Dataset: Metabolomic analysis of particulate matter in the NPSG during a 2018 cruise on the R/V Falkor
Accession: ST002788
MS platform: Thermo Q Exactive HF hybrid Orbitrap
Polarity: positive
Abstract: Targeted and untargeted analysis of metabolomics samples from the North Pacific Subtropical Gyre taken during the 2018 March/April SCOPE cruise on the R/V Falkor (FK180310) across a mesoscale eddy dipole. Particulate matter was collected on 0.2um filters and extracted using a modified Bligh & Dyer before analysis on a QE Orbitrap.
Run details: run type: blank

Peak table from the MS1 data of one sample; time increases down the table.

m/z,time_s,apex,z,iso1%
237.954,1141,5.4e4,-,-
159.008,1141,3.6e4,-,-
187.144,1141,3.2e4,-,-
216.085,1142,2.1e5,-,-
238.951,1142,5.4e4,-,-
95.044,1143,3.0e5,-,-
303.959,1143,5.7e4,-,-
274.274,1143,3.1e4,-,-
236.953,1144,1.3e5,-,-
221.023,1144,9.2e4,-,-
214.971,1144,6.5e4,-,-
95.050,1148,1.1e5,-,-
104.908,1154,5.2e4,-,-
114.055,1155,3.2e4,-,-
132.066,1155,3.4e4,-,-
151.087,1155,3.2e4,-,-
101.028,1157,9.0e4,-,-
140.082,1157,5.6e4,-,-
138.028,1157,3.5e4,-,-
303.926,1158,3.7e4,-,-
172.097,1159,3.2e4,-,-
133.101,1160,3.2e4,-,-
88.024,1160,3.1e4,-,-
71.030,1161,4.0e4,-,-
369.898,1161,3.7e4,-,-
302.925,1162,1.0e5,-,-
304.923,1162,4.1e4,-,-
328.904,1162,3.9e4,-,-
313.143,1162,3.2e4,-,-
370.895,1163,3.3e4,-,-
368.897,1164,9.1e4,-,-
154.948,1165,1.3e5,-,-
195.974,1166,1.5e5,-,-
179.997,1166,1.1e5,-,-
267.977,1166,5.9e4,-,-
434.869,1166,4.1e4,-,-
224.987,1166,3.6e4,-,-
223.987,1166,1.1e5,-,-
198.008,1166,9.8e4,-,-
196.973,1166,8.0e4,-,-
239.964,1166,4.5e4,-,-
172.958,1166,4.1e4,-,-
225.984,1166,3.9e4,-,-
223.953,1167,4.1e4,-,-
220.920,1168,2.2e5,-,-
221.987,1168,6.2e4,-,-
614.785,1168,3.6e4,-,-
506.830,1169,4.4e4,-,-
204.942,1170,8.1e4,-,-
261.946,1170,7.1e4,-,-
289.958,1170,5.6e4,-,-
179.963,1170,5.5e4,-,-
194.940,1170,4.6e4,-,-
720.754,1170,4.5e4,-,-
141.996,1170,4.3e4,-,-
203.956,1171,2.3e5,-,-
219.989,1171,2.2e5,1,26
98.991,1171,2.0e5,-,-
178.963,1171,2.0e5,-,-
222.953,1171,1.6e5,-,-
218.955,1171,1.6e5,-,-
288.924,1171,1.1e5,-,-
152.047,1171,4.7e4,-,-
164.034,1171,4.4e4,-,-
135.102,1171,3.6e4,-,-
260.912,1172,2.1e5,-,-
326.884,1172,1.2e5,-,-
310.906,1172,7.5e4,-,-
222.917,1172,3.7e4,-,-
150.091,1172,3.6e4,-,-
74.061,1173,1.7e5,-,-
121.966,1173,1.6e5,-,-
246.932,1173,1.3e5,-,-
180.960,1173,6.4e4,-,-
245.968,1173,6.1e4,-,-
161.999,1174,2.9e5,-,-
163.033,1174,2.9e5,-,-
165.031,1174,6.6e4,-,-
152.082,1174,5.2e4,-,-
220.953,1174,4.5e4,-,-
165.012,1175,1.5e5,-,-
83.039,1175,6.1e4,-,-
160.965,1176,2.2e5,-,-
141.000,1176,1.7e5,-,-
376.878,1176,1.1e5,-,-
418.868,1176,8.6e4,-,-
129.332,1177,1.7e5,-,-
140.017,1177,1.2e5,-,-
392.855,1177,9.4e4,-,-
123.964,1177,7.3e4,-,-
81.981,1177,7.2e4,-,-
227.970,1177,6.8e4,-,-
564.791,1177,6.2e4,-,-
498.819,1177,5.2e4,-,-
311.146,1177,4.4e4,-,-
588.806,1177,1.2e5,-,-
458.827,1177,1.1e5,-,-
300.904,1177,1.0e5,-,-
95.049,1177,1.0e5,-,-
138.983,1177,6.6e4,-,-
